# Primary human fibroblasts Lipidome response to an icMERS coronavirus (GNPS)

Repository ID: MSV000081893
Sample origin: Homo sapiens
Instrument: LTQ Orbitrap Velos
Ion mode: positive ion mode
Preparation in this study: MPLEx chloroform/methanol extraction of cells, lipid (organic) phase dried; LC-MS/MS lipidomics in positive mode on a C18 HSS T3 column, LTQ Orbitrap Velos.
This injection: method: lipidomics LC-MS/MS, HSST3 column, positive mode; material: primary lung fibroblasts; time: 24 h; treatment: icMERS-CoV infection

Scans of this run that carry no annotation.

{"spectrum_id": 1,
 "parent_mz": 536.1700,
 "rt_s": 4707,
 "moz": [149.045, 167.056, 221.084, 223.064, 225.043, 239.095, 281.051, 297.082, 299.062, 320.920, 326.966, 341.018, 344.977, 359.029, 415.037, 417.857, 451.862, 476.871, 503.108],
 "i": [43, 14, 9, 10, 3, 5, 55, 2, 100, 3, 3, 7, 15, 16, 54, 9, 2, 17, 8]}

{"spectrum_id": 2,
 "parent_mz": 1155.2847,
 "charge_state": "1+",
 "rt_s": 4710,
 "moz": [280.073, 289.209, 353.381, 489.669, 523.701, 559.704, 614.700, 630.652, 728.525, 732.119, 737.805, 811.758, 815.320, 823.814, 842.906, 860.694, 867.780, 869.002, 874.835, 883.696, 897.454, 899.583, 962.888, 967.032, 981.995, 1019.637, 1036.095, 1068.071, 1072.960, 1080.293, 1093.347, 1095.306, 1123.399, 1125.408, 1137.374, 1138.699],
 "i": [6, 9, 10, 17, 12, 7, 11, 8, 16, 19, 6, 10, 15, 10, 13, 8, 10, 13, 18, 20, 12, 13, 14, 19, 23, 7, 5, 5, 11, 13, 19, 19, 7, 13, 100, 29]}

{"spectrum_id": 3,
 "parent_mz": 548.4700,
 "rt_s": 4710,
 "moz": [106.903, 109.101, 115.931, 133.086, 166.987, 174.111, 182.063, 228.742, 302.763, 462.418, 500.164, 501.210, 514.762, 533.155],
 "i": [50, 74, 46, 100, 51, 45, 39, 38, 41, 47, 43, 47, 46, 45]}

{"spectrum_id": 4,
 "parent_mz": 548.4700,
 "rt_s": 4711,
 "moz": [166.217, 263.262, 290.319, 305.271, 362.223, 375.309, 399.271, 408.467, 418.454, 430.518, 446.450, 450.451, 461.295, 462.533, 470.782, 471.505, 472.335, 473.463, 474.760, 477.514, 478.570, 485.257, 486.264, 487.547, 488.375, 489.022, 490.373, 503.364, 506.407, 512.593, 513.496, 516.757, 530.619, 531.480, 532.544, 539.591],
 "i": [5, 4, 5, 10, 5, 5, 4, 5, 8, 5, 4, 8, 6, 5, 5, 21, 7, 4, 12, 6, 5, 8, 7, 10, 10, 12, 26, 8, 7, 8, 13, 4, 99, 100, 11, 13]}

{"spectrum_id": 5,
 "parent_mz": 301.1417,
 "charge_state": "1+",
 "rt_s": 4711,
 "moz": [119.078, 187.135, 210.799, 240.232, 240.942, 241.948, 243.013, 245.079, 258.163, 270.270, 277.826, 282.318, 301.141],
 "i": [1, 1, 1, 8, 1, 1, 1, 3, 1, 1, 3, 1, 100]}

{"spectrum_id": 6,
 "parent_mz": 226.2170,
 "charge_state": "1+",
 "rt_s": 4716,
 "moz": [136.157, 138.127, 141.147, 150.147, 152.196, 166.150, 167.216, 180.208, 184.227, 185.171, 208.184, 209.141],
 "i": [4, 3, 35, 26, 2, 90, 100, 5, 7, 3, 38, 20]}

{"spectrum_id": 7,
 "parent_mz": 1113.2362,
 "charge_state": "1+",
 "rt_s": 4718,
 "moz": [281.300, 310.374, 436.740, 441.376, 488.388, 535.547, 599.622, 601.883, 607.433, 618.633, 635.460, 721.318, 810.671, 832.913, 859.835, 869.786, 884.134, 892.463, 901.883, 937.939, 945.944, 965.109, 981.237, 986.977, 1013.153, 1025.162, 1026.189, 1027.863, 1039.661, 1053.246, 1061.468, 1077.512, 1080.376, 1084.009, 1095.316, 1096.013],
 "i": [11, 14, 7, 4, 6, 10, 6, 5, 7, 11, 12, 4, 10, 9, 6, 10, 14, 12, 4, 8, 11, 9, 11, 6, 7, 23, 18, 10, 7, 24, 13, 10, 12, 4, 100, 48]}

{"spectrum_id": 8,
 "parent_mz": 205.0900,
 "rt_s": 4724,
 "moz": [95.098, 117.089, 121.115, 123.134, 135.153, 145.134, 149.050, 159.189, 163.161, 164.102, 176.130, 187.059, 188.091],
 "i": [5, 4, 5, 10, 28, 13, 65, 9, 13, 16, 6, 100, 30]}

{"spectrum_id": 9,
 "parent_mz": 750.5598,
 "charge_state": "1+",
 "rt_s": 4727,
 "moz": [265.103, 359.254, 361.241, 363.293, 364.270, 387.293, 390.329, 392.457, 400.279, 407.338, 494.512, 520.529, 523.584, 563.421, 578.608, 579.836, 602.574, 609.762, 624.486, 626.600, 648.451, 653.836, 665.540, 674.754, 675.466, 676.705, 686.816, 690.696, 691.632, 692.630, 704.054, 707.311, 715.112, 716.046, 732.681, 733.673],
 "i": [5, 9, 12, 5, 39, 23, 32, 7, 5, 5, 5, 6, 9, 5, 5, 5, 4, 13, 5, 12, 7, 7, 6, 4, 4, 6, 5, 23, 9, 4, 5, 4, 8, 6, 100, 31]}

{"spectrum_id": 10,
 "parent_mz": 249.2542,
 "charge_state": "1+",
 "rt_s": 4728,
 "moz": [118.123, 132.138],
 "i": [38, 100]}

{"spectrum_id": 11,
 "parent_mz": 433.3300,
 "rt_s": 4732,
 "moz": [98.984, 208.953, 210.950, 212.947, 320.919, 322.916],
 "i": [100, 21, 30, 3, 5, 3]}

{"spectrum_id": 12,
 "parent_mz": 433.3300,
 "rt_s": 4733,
 "moz": [99.042, 127.117, 141.094, 149.065, 208.920, 211.025, 275.091, 288.075, 289.128, 293.156, 307.142, 318.935, 320.038, 320.988, 321.891, 322.911, 323.903, 343.194, 345.175, 375.209, 377.290, 389.452, 397.270, 415.327, 416.286],
 "i": [8, 17, 28, 7, 8, 14, 49, 4, 38, 14, 14, 12, 3, 100, 14, 75, 3, 3, 3, 5, 2, 3, 3, 36, 23]}

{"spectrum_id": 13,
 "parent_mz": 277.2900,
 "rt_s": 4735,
 "moz": [132.105, 146.131, 203.096, 217.075, 221.128, 231.211, 235.099, 259.169, 260.195],
 "i": [35, 100, 3, 3, 3, 3, 5, 16, 3]}

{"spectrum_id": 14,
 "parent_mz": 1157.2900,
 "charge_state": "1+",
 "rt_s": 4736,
 "moz": [285.232, 379.387, 479.479, 596.534, 604.752, 695.789, 704.891, 809.882, 811.047, 824.864, 852.967, 859.628, 861.148, 868.069, 894.631, 910.358, 921.252, 924.162, 939.450, 968.736, 996.665, 999.648, 1003.543, 1034.141, 1039.104, 1040.830, 1042.054, 1072.040, 1096.077, 1097.658, 1103.943, 1111.060, 1113.255, 1121.286, 1139.123, 1140.318],
 "i": [7, 9, 8, 12, 7, 11, 15, 6, 11, 13, 15, 16, 15, 28, 5, 6, 31, 25, 5, 6, 9, 5, 16, 9, 9, 10, 14, 6, 14, 7, 11, 21, 19, 35, 100, 41]}

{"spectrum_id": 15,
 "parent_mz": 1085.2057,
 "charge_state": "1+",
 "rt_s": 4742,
 "moz": [479.514, 505.607, 508.852, 605.823, 625.018, 714.538, 779.707, 800.630, 826.004, 831.767, 832.675, 904.976, 913.954, 939.834, 945.634, 952.893, 972.422, 983.967, 985.769, 996.250, 1000.640, 1009.382, 1013.186, 1022.290, 1024.096, 1025.264, 1026.112, 1028.810, 1039.285, 1041.345, 1049.354, 1052.105, 1055.340, 1065.882, 1067.286, 1068.245],
 "i": [8, 8, 10, 8, 13, 8, 10, 8, 10, 10, 7, 26, 10, 8, 11, 10, 10, 10, 11, 13, 19, 7, 12, 9, 18, 37, 30, 13, 7, 9, 15, 15, 11, 8, 100, 85]}

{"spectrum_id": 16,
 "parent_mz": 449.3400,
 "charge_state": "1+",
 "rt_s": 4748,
 "moz": [141.135, 142.170, 143.161, 149.043, 151.108, 168.138, 182.002, 288.309, 289.199, 290.145, 291.135, 299.243, 307.322, 308.208, 309.323, 319.151, 329.320, 341.244, 347.338, 351.422, 361.323, 367.439, 375.357, 379.413, 389.322, 391.353, 393.260, 403.331, 404.157, 407.423, 413.389, 421.337, 431.389, 432.323, 433.181, 440.438],
 "i": [26, 26, 9, 5, 3, 3, 2, 4, 26, 46, 42, 3, 5, 12, 14, 5, 5, 3, 5, 2, 4, 3, 2, 2, 16, 7, 7, 5, 3, 2, 7, 6, 100, 10, 11, 7]}

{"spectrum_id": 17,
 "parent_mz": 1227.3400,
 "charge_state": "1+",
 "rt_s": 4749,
 "moz": [373.249, 381.256, 414.653, 649.606, 674.898, 739.012, 758.777, 800.724, 810.989, 822.133, 830.096, 843.565, 854.173, 865.360, 901.080, 956.158, 996.085, 997.709, 1015.839, 1024.905, 1027.785, 1069.571, 1079.381, 1110.141, 1123.088, 1126.315, 1127.345, 1139.129, 1142.416, 1165.384, 1167.759, 1191.404, 1195.169, 1197.257, 1209.023, 1210.513],
 "i": [4, 8, 10, 6, 6, 4, 6, 5, 4, 4, 11, 5, 5, 6, 8, 7, 6, 4, 4, 4, 6, 4, 4, 6, 5, 6, 12, 5, 6, 12, 15, 15, 7, 9, 7, 100]}

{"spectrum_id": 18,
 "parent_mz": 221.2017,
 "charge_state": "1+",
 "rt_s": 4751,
 "moz": [160.927, 161.930, 165.054, 179.107, 221.201],
 "i": [2, 1, 1, 1, 100]}

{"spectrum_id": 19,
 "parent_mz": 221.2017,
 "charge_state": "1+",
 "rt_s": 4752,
 "moz": [120.101, 121.162, 133.160, 147.083, 149.116, 150.196, 151.154, 153.177, 165.128, 178.081, 179.190, 180.031, 185.174, 186.227, 189.245, 203.248, 206.198],
 "i": [4, 4, 12, 6, 2, 5, 31, 4, 16, 3, 23, 6, 8, 3, 3, 100, 8]}

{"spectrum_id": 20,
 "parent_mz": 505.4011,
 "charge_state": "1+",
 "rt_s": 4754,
 "moz": [221.107, 253.018, 281.163, 282.159, 283.166, 347.663, 351.242, 354.980, 369.171, 370.892, 381.463, 395.356, 404.383, 407.423, 412.288, 417.294, 419.974, 427.374, 428.256, 429.348, 431.174, 443.705, 445.378, 446.359, 469.436, 487.475, 488.306, 489.059, 496.381, 497.055],
 "i": [3, 2, 5, 3, 11, 2, 3, 4, 3, 3, 3, 2, 3, 2, 2, 13, 4, 3, 3, 3, 5, 5, 11, 5, 10, 100, 19, 2, 4, 10]}

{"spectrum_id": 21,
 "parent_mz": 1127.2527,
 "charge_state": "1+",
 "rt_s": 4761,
 "moz": [286.866, 336.935, 444.520, 555.541, 559.323, 641.823, 666.695, 670.414, 704.963, 737.702, 760.337, 793.669, 817.040, 839.874, 856.280, 867.305, 868.895, 869.949, 895.525, 897.258, 954.253, 961.569, 983.236, 985.900, 998.857, 999.761, 1039.020, 1040.631, 1067.953, 1081.790, 1083.384, 1085.176, 1085.791, 1106.192, 1109.145, 1110.087],
 "i": [15, 14, 22, 13, 16, 25, 14, 14, 16, 22, 18, 27, 21, 13, 15, 13, 24, 20, 15, 24, 23, 14, 15, 12, 30, 36, 20, 15, 38, 19, 44, 37, 12, 49, 100, 75]}

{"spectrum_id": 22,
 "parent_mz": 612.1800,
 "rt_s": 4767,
 "moz": [149.045, 150.043, 151.041, 167.055, 221.084, 222.085, 223.080, 239.095, 240.096, 241.091, 266.999, 268.996, 281.051, 283.047, 285.010, 286.009, 287.007, 297.334, 298.337, 299.062, 300.062, 301.059, 344.978, 346.974, 353.396, 355.070, 356.070, 357.068, 400.983, 401.982, 402.983, 417.035, 418.997, 419.996, 420.993, 593.670],
 "i": [31, 5, 8, 9, 37, 9, 15, 22, 7, 8, 4, 4, 14, 9, 42, 14, 34, 4, 4, 25, 8, 20, 6, 8, 4, 61, 36, 100, 6, 6, 17, 11, 4, 4, 12, 7]}

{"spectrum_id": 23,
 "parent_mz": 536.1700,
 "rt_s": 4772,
 "moz": [149.045, 167.055, 221.084, 223.064, 225.043, 239.095, 281.051, 297.083, 299.062, 320.920, 326.966, 341.018, 344.977, 359.029, 415.037, 417.858, 451.864, 476.870, 503.107],
 "i": [42, 14, 9, 9, 2, 6, 56, 3, 100, 4, 3, 8, 14, 16, 54, 9, 2, 18, 8]}

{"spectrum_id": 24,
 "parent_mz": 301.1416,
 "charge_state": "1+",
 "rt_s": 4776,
 "moz": [157.160, 175.135, 177.186, 179.084, 180.071, 181.158, 189.199, 191.977, 199.827, 201.975, 205.137, 213.100, 215.274, 225.254, 227.196, 228.253, 241.213, 241.880, 253.871, 255.312, 259.234, 273.278, 274.910, 283.214, 284.219],
 "i": [2, 6, 4, 5, 7, 16, 8, 5, 8, 8, 5, 8, 9, 5, 3, 3, 15, 6, 8, 28, 15, 11, 4, 100, 29]}

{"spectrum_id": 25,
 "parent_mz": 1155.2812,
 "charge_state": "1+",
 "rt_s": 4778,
 "moz": [360.346, 452.893, 478.709, 502.548, 577.411, 599.090, 632.793, 687.054, 725.536, 794.846, 823.766, 827.785, 845.768, 856.122, 889.012, 897.957, 900.027, 911.023, 913.702, 926.825, 927.786, 943.541, 979.887, 1071.355, 1083.065, 1095.307, 1096.086, 1099.506, 1109.196, 1110.023, 1133.058, 1137.260, 1138.205, 1139.121, 1140.043, 1153.556],
 "i": [7, 6, 7, 9, 16, 7, 10, 10, 7, 10, 9, 10, 15, 13, 6, 15, 22, 34, 17, 15, 12, 18, 9, 15, 13, 21, 31, 6, 32, 11, 18, 100, 64, 10, 11, 7]}

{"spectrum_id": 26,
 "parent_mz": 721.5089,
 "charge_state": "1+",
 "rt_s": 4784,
 "moz": [253.232, 353.430, 357.360, 439.362, 441.504, 463.388, 469.428, 537.106, 549.340, 551.562, 580.745, 581.531, 589.535, 590.738, 595.489, 607.037, 617.651, 633.598, 637.061, 645.497, 647.560, 661.713, 663.330, 665.424, 675.010, 676.669, 677.567, 679.842, 685.791, 686.791, 694.028, 702.694, 703.668, 704.685, 705.657, 712.734],
 "i": [8, 7, 7, 6, 7, 7, 7, 7, 12, 9, 7, 6, 6, 8, 33, 6, 6, 12, 8, 7, 7, 34, 29, 8, 6, 6, 16, 7, 13, 11, 7, 13, 100, 53, 28, 7]}

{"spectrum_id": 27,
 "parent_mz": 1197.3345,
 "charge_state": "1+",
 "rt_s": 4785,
 "moz": [419.258, 584.281, 835.200, 855.132, 871.894, 882.769, 884.621, 917.207, 924.213, 939.785, 955.290, 956.201, 964.651, 1020.259, 1028.148, 1038.021, 1053.220, 1066.499, 1070.420, 1079.653, 1095.911, 1109.146, 1133.388, 1135.252, 1136.373, 1137.446, 1138.256, 1139.637, 1154.140, 1162.947, 1166.165, 1168.222, 1169.408, 1179.186, 1180.446, 1181.164],
 "i": [10, 7, 10, 10, 14, 9, 10, 12, 7, 18, 12, 43, 12, 11, 13, 12, 8, 23, 14, 7, 18, 19, 10, 8, 13, 30, 14, 8, 16, 11, 7, 7, 18, 100, 84, 36]}

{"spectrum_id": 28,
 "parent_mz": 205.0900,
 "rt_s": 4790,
 "moz": [125.145, 144.919, 147.144, 149.056, 161.126, 163.138, 163.966, 177.172, 187.218, 188.140],
 "i": [6, 3, 9, 100, 8, 10, 22, 22, 28, 14]}

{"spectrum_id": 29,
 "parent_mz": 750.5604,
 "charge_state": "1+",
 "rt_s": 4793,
 "moz": [184.079, 351.345, 359.333, 361.418, 364.255, 365.266, 387.244, 390.346, 392.363, 417.105, 430.364, 604.343, 617.529, 619.861, 620.748, 626.752, 632.703, 645.832, 646.626, 647.655, 652.769, 660.675, 662.656, 664.277, 665.417, 676.587, 687.989, 690.567, 691.681, 692.763, 693.642, 707.738, 714.606, 715.589, 732.676, 733.696],
 "i": [11, 9, 10, 7, 42, 10, 23, 22, 29, 6, 6, 9, 7, 10, 14, 10, 9, 11, 13, 13, 13, 9, 7, 9, 11, 11, 9, 15, 20, 18, 6, 10, 9, 12, 100, 31]}

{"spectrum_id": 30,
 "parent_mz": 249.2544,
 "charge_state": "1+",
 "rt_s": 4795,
 "moz": [118.123, 132.138],
 "i": [36, 100]}

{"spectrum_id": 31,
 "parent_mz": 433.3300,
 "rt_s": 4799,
 "moz": [98.984, 149.023, 208.953, 210.950, 212.948, 320.920, 322.916],
 "i": [100, 2, 25, 32, 3, 8, 5]}

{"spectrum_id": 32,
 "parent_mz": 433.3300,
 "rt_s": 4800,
 "moz": [99.116, 127.080, 141.088, 149.085, 208.970, 210.967, 275.057, 287.875, 289.197, 293.186, 307.199, 315.287, 318.942, 320.921, 321.933, 322.942, 324.034, 345.054, 373.205, 375.123, 397.344, 415.343, 416.353],
 "i": [5, 17, 19, 5, 7, 11, 32, 3, 33, 12, 8, 2, 13, 100, 9, 67, 3, 3, 2, 3, 4, 29, 14]}

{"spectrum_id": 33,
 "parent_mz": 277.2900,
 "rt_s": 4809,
 "moz": [132.143, 146.149, 203.176, 217.268, 221.187, 235.200, 259.306],
 "i": [43, 100, 3, 3, 3, 5, 11]}

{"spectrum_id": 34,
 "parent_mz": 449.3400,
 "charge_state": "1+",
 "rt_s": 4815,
 "moz": [99.099, 123.064, 137.058, 141.138, 142.143, 149.118, 150.044, 179.205, 197.207, 237.199, 267.230, 290.201, 291.178, 293.313, 308.197, 309.314, 324.351, 331.405, 337.330, 347.240, 361.348, 363.328, 364.378, 371.287, 375.373, 389.350, 390.322, 391.361, 392.287, 405.446, 407.383, 408.420, 430.771, 431.430, 432.390, 433.199],
 "i": [10, 4, 5, 46, 42, 6, 6, 5, 6, 4, 4, 55, 77, 4, 18, 28, 3, 4, 4, 6, 5, 3, 4, 3, 7, 24, 10, 22, 5, 8, 9, 4, 7, 100, 32, 7]}

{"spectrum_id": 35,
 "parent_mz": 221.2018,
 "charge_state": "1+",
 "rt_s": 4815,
 "moz": [160.927, 161.930, 165.055, 179.106, 221.201],
 "i": [2, 1, 1, 1, 100]}

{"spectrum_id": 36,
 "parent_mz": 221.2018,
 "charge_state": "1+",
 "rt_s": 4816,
 "moz": [97.128, 109.086, 133.129, 148.994, 161.148, 175.144, 177.180, 193.176, 194.173, 203.178, 204.085, 206.254],
 "i": [3, 5, 8, 6, 34, 24, 3, 20, 2, 100, 9, 5]}

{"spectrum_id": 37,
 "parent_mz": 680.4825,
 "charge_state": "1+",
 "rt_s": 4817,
 "moz": [285.214, 324.274, 366.442, 374.314, 403.447, 424.335, 464.389, 488.461, 517.306, 530.336, 532.481, 537.366, 551.458, 563.299, 567.404, 568.407, 581.668, 586.695, 593.497, 594.742, 595.398, 604.605, 619.733, 620.580, 621.646, 622.592, 623.552, 624.552, 626.944, 634.424, 636.516, 644.855, 645.717, 661.809, 662.674, 663.661],
 "i": [5, 5, 4, 5, 5, 8, 5, 6, 4, 4, 5, 7, 5, 7, 9, 6, 4, 6, 17, 5, 11, 7, 8, 20, 12, 18, 10, 31, 4, 12, 7, 9, 12, 51, 100, 82]}

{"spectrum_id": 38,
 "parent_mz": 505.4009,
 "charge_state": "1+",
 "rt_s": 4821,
 "moz": [237.251, 265.085, 281.241, 282.178, 283.077, 329.338, 344.961, 355.112, 363.192, 371.153, 375.384, 379.470, 389.378, 401.135, 403.402, 404.276, 415.282, 417.345, 420.418, 428.341, 429.370, 431.315, 441.373, 443.455, 445.343, 446.294, 459.361, 462.466, 463.314, 469.445, 473.286, 477.575, 487.498, 488.461, 489.226, 496.981],
 "i": [4, 4, 14, 4, 22, 3, 3, 3, 4, 3, 4, 5, 5, 9, 3, 4, 3, 23, 3, 3, 3, 8, 4, 7, 22, 7, 4, 5, 4, 3, 4, 5, 100, 35, 4, 16]}

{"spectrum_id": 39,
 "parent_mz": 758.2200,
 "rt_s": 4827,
 "moz": [149.045, 167.056, 184.073, 221.084, 225.043, 239.094, 281.051, 285.009, 295.103, 299.062, 341.018, 344.977, 355.070, 359.029, 415.037, 429.089, 475.006, 503.108],
 "i": [31, 10, 100, 19, 16, 12, 33, 5, 3, 61, 19, 6, 29, 40, 35, 19, 3, 8]}

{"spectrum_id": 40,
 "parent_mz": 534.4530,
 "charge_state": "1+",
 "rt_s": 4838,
 "moz": [275.312, 296.364, 329.092, 343.202, 384.226, 420.854, 443.318, 446.465, 447.346, 459.398, 474.255, 475.168, 476.338, 477.185, 478.539, 492.413, 493.278, 496.542, 498.606, 516.472, 517.474],
 "i": [6, 16, 8, 5, 5, 6, 6, 9, 5, 9, 30, 19, 18, 6, 7, 6, 7, 6, 11, 100, 55]}
